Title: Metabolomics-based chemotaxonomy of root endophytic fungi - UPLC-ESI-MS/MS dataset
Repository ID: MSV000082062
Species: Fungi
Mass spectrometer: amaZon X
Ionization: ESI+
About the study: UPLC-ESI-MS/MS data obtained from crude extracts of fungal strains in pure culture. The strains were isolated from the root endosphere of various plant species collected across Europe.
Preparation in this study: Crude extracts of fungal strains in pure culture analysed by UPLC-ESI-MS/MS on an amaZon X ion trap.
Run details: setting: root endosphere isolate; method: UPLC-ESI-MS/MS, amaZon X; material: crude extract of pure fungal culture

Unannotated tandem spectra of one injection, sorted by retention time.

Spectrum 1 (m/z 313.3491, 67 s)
DOMINANT [> 60 %]: 109.1196; 257.2552. MAJOR [25–60 %]: 122.9946; 251.9704; 295.2166; 268.0562; 296.1881; 258.1738; 237.1602; 277.1519.

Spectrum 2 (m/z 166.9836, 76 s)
DOMINANT [> 60 %]: 147.0086. MINOR [5–25 %]: 107.0506; 123.1185; 125.9578; 122.9270. TRACE [≤ 5 %]: 149.0489.

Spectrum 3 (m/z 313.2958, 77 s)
DOMINANT [> 60 %]: 257.2462; 283.9283; 277.1483; 293.1270. MAJOR [25–60 %]: 295.1639; 265.8755; 298.0875; 259.2292; 266.1867; 167.0788.

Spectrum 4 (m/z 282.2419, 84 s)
DOMINANT [> 60 %]: 247.2168; 263.1313; 265.2115. MAJOR [25–60 %]: 180.0067; 249.0009; 245.2958. MINOR [5–25 %]: 248.1906; 149.0931; 182.0829; 263.2972.

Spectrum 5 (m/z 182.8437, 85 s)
DOMINANT [> 60 %]: 107.1039; 163.0047; 141.8534. MAJOR [25–60 %]: 163.9905; 159.8858. MINOR [5–25 %]: 180.8967; 150.8966; 154.0844; 168.9552. TRACE [≤ 5 %]: 165.8655.

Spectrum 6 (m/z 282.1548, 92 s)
DOMINANT [> 60 %]: 247.2187; 265.2217; 263.1437. MAJOR [25–60 %]: 180.0622; 245.0112; 153.0760. MINOR [5–25 %]: 249.0235; 149.1150; 264.0369; 245.2159.

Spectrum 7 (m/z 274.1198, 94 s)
DOMINANT [> 60 %]: 242.0468. MAJOR [25–60 %]: 256.0289. MINOR [5–25 %]: 227.9098; 240.1886; 244.9940; 255.1340; 254.0961; 243.1118; 144.9655; 162.1155.

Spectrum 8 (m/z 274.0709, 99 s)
DOMINANT [> 60 %]: 241.9858. MINOR [5–25 %]: 227.8575; 255.1144; 255.9975; 240.1436; 245.0733; 242.0965; 253.8291; 247.0532; 241.1144.

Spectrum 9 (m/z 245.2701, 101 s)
DOMINANT [> 60 %]: 120.0262; 217.0872. MAJOR [25–60 %]: 183.0488. MINOR [5–25 %]: 133.1107; 215.1629; 225.9131; 228.0538; 175.1901; 225.0920; 119.0030.

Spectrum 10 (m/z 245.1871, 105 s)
DOMINANT [> 60 %]: 217.1551; 120.1379. MAJOR [25–60 %]: 183.0854. MINOR [5–25 %]: 228.9707; 207.9846; 107.1033; 209.0647; 189.2009; 224.8765; 161.1327.

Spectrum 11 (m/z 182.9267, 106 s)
DOMINANT [> 60 %]: 111.0219; 135.1154; 163.0651; 141.9085. MAJOR [25–60 %]: 163.9810; 153.1241; 176.0220; 124.0530; 159.9004; 119.0219.

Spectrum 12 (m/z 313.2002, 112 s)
DOMINANT [> 60 %]: 293.0123; 297.0680; 109.0633; 237.1990; 124.9430; 123.0625; 253.1416. MAJOR [25–60 %]: 294.1479; 195.0270; 296.7042.

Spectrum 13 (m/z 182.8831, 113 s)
DOMINANT [> 60 %]: 163.0861. MAJOR [25–60 %]: 141.9534. MINOR [5–25 %]: 140.8656; 159.9402; 122.9751; 124.9594; 165.0215; 137.0530; 139.1474; 164.0881.

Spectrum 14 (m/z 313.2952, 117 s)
DOMINANT [> 60 %]: 257.2022; 237.2271; 109.0851. MAJOR [25–60 %]: 123.0650; 253.0746; 295.0854; 294.0379; 160.9865; 277.1695; 273.7631.

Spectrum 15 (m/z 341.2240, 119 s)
DOMINANT [> 60 %]: 322.0899; 187.0884; 281.0117. MAJOR [25–60 %]: 282.0192; 285.2563; 109.1074; 324.1667; 312.0283; 260.8397; 165.1599.

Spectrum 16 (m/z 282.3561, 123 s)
DOMINANT [> 60 %]: 247.1714; 265.2350; 263.2288. MAJOR [25–60 %]: 263.9910; 248.2413. MINOR [5–25 %]: 249.0134; 163.1457; 149.1477; 205.0373; 121.0533.

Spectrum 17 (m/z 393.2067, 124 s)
DOMINANT [> 60 %]: 268.1277. MAJOR [25–60 %]: 267.1027; 269.1335; 148.9843. MINOR [5–25 %]: 377.2875; 323.2587; 279.0482; 251.1156; 134.0444; 335.1942.

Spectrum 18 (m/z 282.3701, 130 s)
DOMINANT [> 60 %]: 265.2266; 247.2031; 263.2022. MAJOR [25–60 %]: 245.1699; 249.0662; 264.0835. MINOR [5–25 %]: 221.1410; 163.1515; 149.1179; 222.0857.

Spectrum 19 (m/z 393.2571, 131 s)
DOMINANT [> 60 %]: 268.1161. MAJOR [25–60 %]: 269.1238; 148.9559; 376.1657; 322.2193; 251.1191; 267.1730. MINOR [5–25 %]: 323.2569; 335.2461; 199.1254.

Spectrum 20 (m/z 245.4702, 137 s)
DOMINANT [> 60 %]: 217.0890; 120.0591. MAJOR [25–60 %]: 227.1560; 163.0727. MINOR [5–25 %]: 200.1111; 107.0865; 161.1849; 203.2345; 213.9906; 229.0225.

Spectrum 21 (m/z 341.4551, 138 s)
DOMINANT [> 60 %]: 282.2234. MAJOR [25–60 %]: 322.1537; 281.0205; 307.0127; 325.0995; 324.1735; 109.0475; 325.9937. MINOR [5–25 %]: 338.7104; 137.1470.

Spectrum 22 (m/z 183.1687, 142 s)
DOMINANT [> 60 %]: 163.0266. MAJOR [25–60 %]: 125.0302; 165.1134. MINOR [5–25 %]: 121.1443; 163.9277; 107.0517; 141.9540; 122.8967; 138.9987; 117.1469.

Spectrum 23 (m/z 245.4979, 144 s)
DOMINANT [> 60 %]: 217.0712; 120.0945. MINOR [5–25 %]: 171.9654; 226.9842; 184.9409; 226.1699; 202.9279; 227.8218; 199.8659; 216.7585.

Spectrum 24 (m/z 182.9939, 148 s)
DOMINANT [> 60 %]: 163.0005. MAJOR [25–60 %]: 170.0218; 142.9590; 123.0985. MINOR [5–25 %]: 165.0864; 163.9009; 159.8888; 124.9596; 118.9902; 145.0824.

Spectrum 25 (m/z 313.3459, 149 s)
DOMINANT [> 60 %]: 257.2322. MAJOR [25–60 %]: 109.1418; 296.1005; 293.1008; 172.1880; 112.0100; 284.1118; 123.1384; 290.6807; 143.1468.

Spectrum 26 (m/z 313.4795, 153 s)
DOMINANT [> 60 %]: 273.9164; 239.1934; 123.1470; 266.0211; 109.0241; 252.0847; 276.9615; 165.1657; 294.1111. MAJOR [25–60 %]: 257.1940.

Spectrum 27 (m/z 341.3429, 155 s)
DOMINANT [> 60 %]: 282.2746. MAJOR [25–60 %]: 324.9374; 318.2005; 303.9701; 312.1944; 107.0561; 279.7847; 322.3485; 321.9616; 329.6785.

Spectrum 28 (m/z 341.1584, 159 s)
DOMINANT [> 60 %]: 265.1759; 281.0737; 324.9920; 282.2847; 322.1960. MAJOR [25–60 %]: 176.0853; 123.1349; 231.2125; 321.1583; 323.2548.

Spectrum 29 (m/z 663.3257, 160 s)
DOMINANT [> 60 %]: 551.2284; 607.3286. MAJOR [25–60 %]: 495.2358; 552.3232. MINOR [5–25 %]: 608.4420; 496.2524; 334.1683; 628.2413; 604.6644; 606.6760.

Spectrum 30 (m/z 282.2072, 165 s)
DOMINANT [> 60 %]: 247.1822; 265.1892; 263.1326. MAJOR [25–60 %]: 245.2556; 180.0292; 205.1030. MINOR [5–25 %]: 220.0924; 163.1662; 264.2138; 177.1538.
